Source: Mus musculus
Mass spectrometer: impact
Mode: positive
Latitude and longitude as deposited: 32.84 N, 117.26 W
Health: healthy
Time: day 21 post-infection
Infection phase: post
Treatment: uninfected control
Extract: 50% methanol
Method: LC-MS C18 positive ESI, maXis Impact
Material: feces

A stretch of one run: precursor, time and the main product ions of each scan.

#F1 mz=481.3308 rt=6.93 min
{"peaks": [[481.331,100],[479.319,2],[355.218,4],[337.208,5],[318.254,3],[317.247,14],[308.298,5],[293.275,2],[187.040,8],[184.078,12],[149.102,1],[125.005,2],[104.112,11],[86.103,2]]}

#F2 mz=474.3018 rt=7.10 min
{"peaks": [[474.301,100],[472.251,3],[439.299,5],[438.792,26],[438.290,33],[430.300,3],[288.165,3],[281.149,3],[259.138,3],[201.100,3],[181.085,3],[149.101,3],[131.075,7],[95.091,4]]}

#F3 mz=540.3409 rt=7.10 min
{"peaks": [[540.340,100],[535.308,1],[511.839,2],[511.333,4],[505.334,1],[504.834,3],[504.332,8],[497.361,2],[491.315,1],[451.495,2],[395.487,2],[175.133,2],[131.076,3],[117.096,1]]}

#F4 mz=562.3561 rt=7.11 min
{"peaks": [[562.356,100],[560.361,2],[559.367,2],[533.347,3],[526.845,3],[526.345,5],[526.303,2],[463.257,2],[405.212,2],[175.143,2],[161.063,2],[131.075,4],[117.096,3],[87.048,2]]}

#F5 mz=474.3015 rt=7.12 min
{"peaks": [[474.302,100],[439.296,5],[438.792,18],[438.289,30],[281.145,3],[203.150,3],[201.102,4],[201.011,3],[181.084,3],[180.078,3],[174.094,3],[165.094,7],[133.104,3],[121.106,3]]}

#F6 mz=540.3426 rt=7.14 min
{"peaks": [[540.340,100],[535.310,1],[511.834,2],[511.339,5],[504.836,3],[504.330,5],[497.360,2],[419.231,2],[389.254,2],[364.254,2],[361.190,2],[299.141,2],[131.074,3],[117.098,3]]}

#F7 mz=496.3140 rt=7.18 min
{"peaks": [[496.315,100],[494.293,3],[493.315,2],[467.307,9],[460.302,2],[389.221,3],[331.173,2],[184.079,8],[155.016,3],[149.139,2],[117.097,3],[116.074,7],[104.112,3],[98.988,4]]}

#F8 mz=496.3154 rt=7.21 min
{"peaks": [[496.315,100],[494.342,3],[473.204,2],[467.816,4],[467.314,8],[389.231,2],[184.078,3],[155.018,4],[117.098,2],[116.076,2],[97.108,2]]}

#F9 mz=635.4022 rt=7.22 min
{"peaks": [[635.401,100],[633.411,2],[632.453,5],[600.898,2],[600.388,7],[599.895,12],[599.392,19],[357.233,2],[353.204,2],[201.098,2],[131.076,15],[117.097,3],[103.082,2]]}

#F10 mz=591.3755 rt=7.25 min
{"peaks": [[591.374,100],[589.404,3],[588.384,2],[556.373,9],[555.866,11],[555.364,31],[533.669,2],[299.138,2],[259.142,2],[230.120,2],[151.078,3],[131.074,15],[117.096,3],[95.090,2]]}

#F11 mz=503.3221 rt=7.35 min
{"peaks": [[503.322,100],[501.340,6],[468.312,11],[467.811,30],[467.312,49],[461.267,2],[389.259,3],[230.119,3],[131.074,5],[123.123,3],[117.095,3],[103.082,4]]}

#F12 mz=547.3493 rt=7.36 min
{"peaks": [[547.348,100],[523.334,3],[518.349,2],[518.313,1],[511.837,1],[511.338,2],[505.319,2],[491.280,1],[487.281,6],[375.202,2],[184.078,5],[117.096,2],[104.113,3],[103.045,2]]}

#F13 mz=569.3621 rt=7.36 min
{"peaks": [[569.360,100],[540.862,2],[540.359,2],[535.309,1],[477.262,1],[361.198,1],[313.199,1],[303.140,1],[175.137,2],[165.096,2],[157.129,1],[131.075,1],[117.097,3],[103.044,1]]}

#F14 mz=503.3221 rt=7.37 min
{"peaks": [[503.322,100],[501.350,12],[500.370,3],[468.318,11],[467.814,14],[467.310,51],[438.292,2],[201.100,4],[143.088,2],[131.074,8]]}

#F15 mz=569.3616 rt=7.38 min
{"peaks": [[569.361,100],[567.268,1],[540.855,1],[540.365,3],[533.851,2],[513.302,2],[477.265,2],[361.186,2],[175.136,2],[165.097,4],[142.945,3],[131.075,1],[117.095,4],[103.043,2]]}

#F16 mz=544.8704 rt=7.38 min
{"peaks": [[518.344,39],[511.338,44],[505.315,20],[498.491,36],[491.281,21],[488.285,38],[487.281,100],[451.493,27],[433.241,32],[389.254,18],[375.202,41],[175.140,21],[117.098,39],[104.113,57]]}

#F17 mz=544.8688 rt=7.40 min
{"peaks": [[542.354,15],[523.329,20],[511.841,15],[511.330,15],[491.285,17],[488.285,18],[487.283,100],[442.488,15],[433.245,15],[313.196,15],[175.138,19],[146.984,22],[117.097,25],[104.114,16]]}

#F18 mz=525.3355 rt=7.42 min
{"peaks": [[525.335,98],[506.365,5],[496.837,2],[496.330,4],[341.310,5],[258.110,3],[185.081,5],[184.078,100],[125.004,5],[117.096,2],[105.117,3],[104.113,19],[86.101,2]]}

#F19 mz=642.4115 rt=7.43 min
{"peaks": [[642.409,100],[639.390,3],[607.400,6],[606.901,20],[606.396,19],[606.342,3],[470.369,10],[469.366,52],[346.275,3],[199.025,3],[166.098,3],[165.096,23],[131.074,17],[103.080,4]]}

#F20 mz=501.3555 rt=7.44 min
{"peaks": [[501.356,100],[499.375,21],[499.325,17],[498.366,7],[467.817,19],[467.311,20],[194.114,7],[131.076,6]]}

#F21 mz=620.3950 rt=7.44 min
{"peaks": [[620.395,100],[618.391,3],[617.410,5],[617.378,3],[585.390,12],[584.889,18],[584.384,27],[541.292,2],[540.273,4],[540.010,6],[318.122,4],[230.121,2],[165.090,4],[131.076,25]]}

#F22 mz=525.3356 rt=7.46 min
{"peaks": [[525.335,100],[496.828,4],[496.327,6],[489.319,2],[447.260,2],[389.218,2],[341.308,5],[258.113,3],[185.082,6],[184.078,98],[125.004,6],[117.095,2],[104.112,23],[86.104,4]]}

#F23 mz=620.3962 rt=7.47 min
{"peaks": [[620.394,100],[617.363,3],[585.389,4],[584.887,16],[584.387,19],[558.020,2],[540.004,4],[353.202,5],[327.188,2],[201.099,3],[175.137,2],[165.094,5],[131.075,14],[117.095,2]]}

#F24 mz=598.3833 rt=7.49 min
{"peaks": [[598.383,100],[563.376,7],[562.873,15],[562.832,2],[562.373,18],[462.266,3],[403.359,2],[313.161,5],[261.222,2],[230.119,2],[175.137,2],[131.075,7],[123.049,2],[117.096,2]]}

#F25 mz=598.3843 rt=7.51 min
{"peaks": [[598.382,100],[593.356,1],[569.386,2],[563.378,3],[562.876,5],[562.373,8],[361.187,2],[313.161,1],[233.179,2],[186.132,1],[175.139,1],[131.075,5],[117.096,4],[103.082,1]]}

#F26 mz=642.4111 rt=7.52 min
{"peaks": [[642.410,100],[613.906,2],[613.405,3],[607.411,2],[606.900,2],[606.393,3],[470.369,5],[469.368,16],[199.027,2],[175.136,6],[165.096,9],[133.092,3],[131.077,2],[117.096,6]]}

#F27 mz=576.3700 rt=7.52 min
{"peaks": [[576.370,100],[574.384,2],[573.368,2],[573.340,1],[547.864,2],[541.353,2],[540.858,6],[540.359,7],[518.677,1],[433.243,1],[233.180,2],[175.139,5],[131.076,5],[117.097,2]]}

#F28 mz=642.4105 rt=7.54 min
{"peaks": [[642.410,100],[613.909,2],[613.414,2],[606.363,2],[469.370,6],[465.380,3],[449.244,2],[391.193,3],[333.153,2],[186.128,2],[175.137,2],[165.096,6],[131.076,2],[117.097,6]]}

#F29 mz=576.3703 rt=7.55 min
{"peaks": [[576.369,100],[573.370,1],[548.368,1],[547.870,1],[547.375,2],[540.860,3],[540.356,4],[491.279,1],[175.137,3],[131.077,1],[117.096,3],[103.044,2],[99.087,1],[87.050,2]]}

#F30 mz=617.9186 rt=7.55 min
{"peaks": [[616.334,46],[615.402,50],[614.909,46],[614.406,49],[591.896,70],[591.393,100],[584.889,56],[405.214,57],[347.171,43],[175.138,55],[131.076,44],[117.094,73],[103.044,49],[99.086,49]]}
